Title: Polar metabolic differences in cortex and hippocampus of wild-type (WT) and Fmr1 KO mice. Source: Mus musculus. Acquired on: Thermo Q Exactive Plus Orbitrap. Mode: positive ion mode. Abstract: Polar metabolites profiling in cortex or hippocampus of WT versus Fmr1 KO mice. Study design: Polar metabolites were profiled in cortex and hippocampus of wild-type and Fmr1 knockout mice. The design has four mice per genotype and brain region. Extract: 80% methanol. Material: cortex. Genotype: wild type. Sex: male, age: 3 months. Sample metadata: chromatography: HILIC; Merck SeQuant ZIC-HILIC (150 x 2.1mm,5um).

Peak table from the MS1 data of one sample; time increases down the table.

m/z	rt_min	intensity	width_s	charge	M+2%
176.020	3.56	9.3e4	12	-	-
133.076	3.56	9.0e4	20	-	-
212.106	3.56	7.4e4	17	-	-
134.060	3.56	6.0e4	41	-	-
173.074	3.56	5.8e4	6	-	-
130.123	3.56	5.7e4	28	-	-
382.041	3.56	5.6e4	10	-	-
125.082	3.56	5.4e4	33	-	-
286.103	3.56	5.4e4	26	-	-
204.051	3.56	5.1e4	22	-	-
195.088	3.56	4.8e4	23	-	-
425.128	3.56	4.6e4	15	-	-
223.108	3.56	4.5e4	23	-	-
197.165	3.56	4.5e4	9	-	-
240.232	3.56	4.1e4	22	-	-
150.091	3.56	3.9e4	16	-	-
73.077	3.58	3.9e5	6	-	-
189.123	3.58	2.5e5	74	-	-
115.087	3.58	1.9e5	15	-	-
151.061	3.58	1.9e5	13	-	-
112.087	3.58	1.8e5	9	-	-
134.081	3.58	1.7e5	33	-	-
131.064	3.58	1.6e5	7	-	-
200.143	3.58	1.5e5	9	-	-
154.061	3.58	1.4e5	28	-	-
444.404	3.58	1.4e5	9	-	-
191.085	3.58	1.4e5	10	-	-
377.145	3.58	1.3e5	39	-	-
277.199	3.58	1.2e5	56	-	-
137.046	3.58	1.1e5	26	-	-
244.154	3.58	1.0e5	61	-	-
253.118	3.58	1.0e5	43	-	-
204.087	3.58	9.9e4	22	-	-
101.108	3.58	9.7e4	19	-	-
202.123	3.58	9.7e4	7	-	-
132.089	3.58	8.2e4	51	-	-
352.182	3.58	7.7e4	10	-	-
137.071	3.58	6.6e4	19	-	-
218.211	3.58	5.4e4	16	-	-
186.185	3.58	5.4e4	16	-	-
198.185	3.58	4.9e4	16	-	-
272.185	3.58	4.4e4	32	-	-
128.082	3.58	4.1e4	12	-	-
124.039	3.58	4.1e4	32	-	-
140.107	3.58	4.1e4	12	-	-
134.118	3.58	4.0e4	12	-	-
201.123	3.58	3.6e4	22	-	-
224.914	3.61	5.0e5	12	-	-
226.912	3.61	4.3e5	12	-	-
212.084	3.61	9.0e4	33	-	-
278.247	3.61	6.7e4	38	-	-
306.111	3.61	5.3e4	33	-	-
106.087	3.63	9.2e4	38	-	-
258.243	3.63	4.9e4	14	-	-
139.075	3.63	4.0e4	12	-	-
285.200	3.66	5.1e4	29	-	-
111.117	3.66	3.9e4	10	-	-
167.074	3.66	3.4e4	13	-	-
140.126	3.68	5.7e4	30	-	-
280.263	3.68	3.6e4	9	-	-
92.037	3.70	5.1e5	87	1	-
142.086	3.70	2.0e5	41	-	-
159.157	3.70	7.9e4	35	-	-
81.034	3.70	7.2e4	26	-	-
268.127	3.70	7.0e4	7	-	-
158.118	3.70	6.2e4	36	-	-
153.102	3.70	4.3e4	12	-	-
113.035	3.73	3.8e5	26	-	-
227.103	3.73	6.3e4	33	-	-
253.216	3.73	4.6e4	35	-	-
314.269	3.73	4.2e4	25	-	-
85.029	3.75	1.2e5	35	-	-
234.159	3.75	1.1e5	48	-	-
95.086	3.75	7.2e4	43	-	-
283.103	3.75	6.0e4	14	-	-
241.105	3.75	4.1e4	10	-	-
178.132	3.75	4.1e4	7	-	-
141.091	3.78	6.9e4	35	-	-
185.092	3.78	6.6e4	20	-	-
146.027	3.78	5.6e4	20	-	-
117.055	3.78	5.0e4	13	-	-
229.236	3.78	4.4e4	16	-	-
268.152	3.80	1.7e5	10	-	-
268.059	3.80	1.7e5	13	-	-
286.958	3.80	8.1e4	103	-	-
233.151	3.80	7.2e4	10	-	-
101.116	3.80	5.9e4	25	-	-
119.086	3.82	4.3e5	13	-	-
240.102	3.82	2.8e5	30	-	-
948.327	3.82	7.7e4	12	-	-
76.076	3.82	5.1e4	13	-	-
173.081	3.85	9.5e4	51	-	-
119.035	3.87	3.8e5	10	-	-
178.119	3.87	1.1e5	16	-	-
140.011	3.87	9.6e4	10	-	-
241.179	3.87	7.7e4	16	-	-
180.129	3.87	6.2e4	35	-	-
82.014	3.87	6.1e4	6	-	-
151.061	3.90	2.7e5	29	-	-
94.066	3.90	1.9e5	7	-	-
